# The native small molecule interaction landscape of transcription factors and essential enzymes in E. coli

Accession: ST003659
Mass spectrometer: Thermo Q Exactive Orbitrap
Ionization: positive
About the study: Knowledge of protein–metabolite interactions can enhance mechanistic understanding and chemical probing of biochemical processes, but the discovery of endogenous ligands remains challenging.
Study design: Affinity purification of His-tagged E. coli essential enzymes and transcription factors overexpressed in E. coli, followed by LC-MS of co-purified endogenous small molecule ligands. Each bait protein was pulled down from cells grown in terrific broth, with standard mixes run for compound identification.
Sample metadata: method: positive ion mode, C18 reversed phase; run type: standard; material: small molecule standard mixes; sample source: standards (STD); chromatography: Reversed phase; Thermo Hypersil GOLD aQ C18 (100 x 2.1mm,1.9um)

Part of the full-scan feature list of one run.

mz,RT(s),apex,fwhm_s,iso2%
211.907,8,2.9e4,8,-
440.821,9,1.5e5,21,-
324.852,9,1.1e5,23,-
189.977,9,1.1e5,25,-
262.893,9,1.1e5,22,-
479.730,9,5.4e4,13,-
348.803,9,5.2e4,20,-
178.872,9,3.9e4,17,-
362.792,9,3.8e4,14,-
398.806,9,3.7e4,21,-
251.925,9,2.9e4,10,-
199.869,9,2.8e4,8,-
189.005,9,2.7e4,18,-
481.725,10,2.1e5,13,-
422.803,10,2.0e5,20,-
207.876,10,1.9e5,21,-
268.904,10,1.5e5,19,-
367.822,10,1.3e5,12,-
223.930,10,1.2e5,23,-
377.806,10,1.2e5,20,-
235.870,10,1.2e5,20,-
361.794,10,1.1e5,16,-
178.922,10,9.0e4,20,-
326.848,10,7.6e4,21,-
402.830,10,7.3e4,19,-
351.850,10,6.5e4,17,-
173.870,10,6.4e4,13,-
408.825,10,5.8e4,21,-
178.893,10,5.7e4,20,-
449.736,10,4.5e4,14,-
170.866,10,4.3e4,10,-
442.743,10,3.9e4,22,-
375.839,10,3.9e4,18,-
252.849,10,3.9e4,15,-
177.949,10,3.8e4,15,-
239.946,10,3.7e4,7,-
470.737,10,3.7e4,21,-
365.826,10,3.2e4,10,-
453.731,10,3.2e4,7,-
306.883,10,3.2e4,21,-
435.720,10,3.0e4,4,-
217.860,10,3.0e4,8,-
399.804,10,3.0e4,9,-
202.580,10,2.8e4,11,-
195.960,10,2.6e4,6,-
192.972,11,2.5e5,25,-
424.777,11,2.2e5,13,-
316.797,11,2.0e5,13,-
342.886,11,1.8e5,11,-
245.865,11,1.5e5,10,-
276.910,11,1.4e5,23,-
159.946,11,1.3e5,24,-
295.928,11,1.3e5,21,-
450.777,11,1.2e5,15,-
332.841,11,1.2e5,20,-
263.902,11,1.1e5,12,-
205.016,11,1.0e5,22,-
495.741,11,1.0e5,13,-
176.951,11,1.0e5,16,-
188.877,11,1.0e5,11,-
494.733,11,1.0e5,14,-
207.886,11,8.2e4,13,-
512.752,11,7.7e4,20,-
465.780,11,7.7e4,18,-
335.806,11,7.6e4,14,-
466.788,11,7.5e4,15,-
161.870,11,7.4e4,11,-
224.899,11,7.1e4,21,-
209.883,11,6.8e4,20,-
290.889,11,6.6e4,19,-
290.926,11,6.4e4,21,-
189.865,11,5.9e4,12,-
418.811,11,5.9e4,21,-
277.891,11,5.8e4,13,-
261.881,11,5.7e4,12,-
364.798,11,5.6e4,9,-
234.911,11,5.5e4,19,-
404.793,11,5.5e4,23,-
189.876,11,5.3e4,11,-
174.962,11,5.3e4,14,-
541.705,11,5.1e4,15,-
350.811,11,5.1e4,18,-
509.720,11,4.8e4,13,-
194.904,11,4.8e4,16,-
569.699,11,4.6e4,17,-
465.752,11,4.6e4,13,-
381.837,11,4.5e4,9,-
353.806,11,4.4e4,16,-
216.873,11,4.4e4,18,-
244.415,11,4.2e4,15,-
234.900,11,4.0e4,18,-
226.932,11,4.0e4,21,-
581.649,11,3.8e4,5,-
260.882,11,3.8e4,7,-
570.712,11,3.8e4,22,-
235.881,11,3.8e4,7,-
268.860,11,3.5e4,15,-
237.407,11,3.4e4,5,-
177.885,11,3.4e4,11,-
251.021,11,3.4e4,12,-
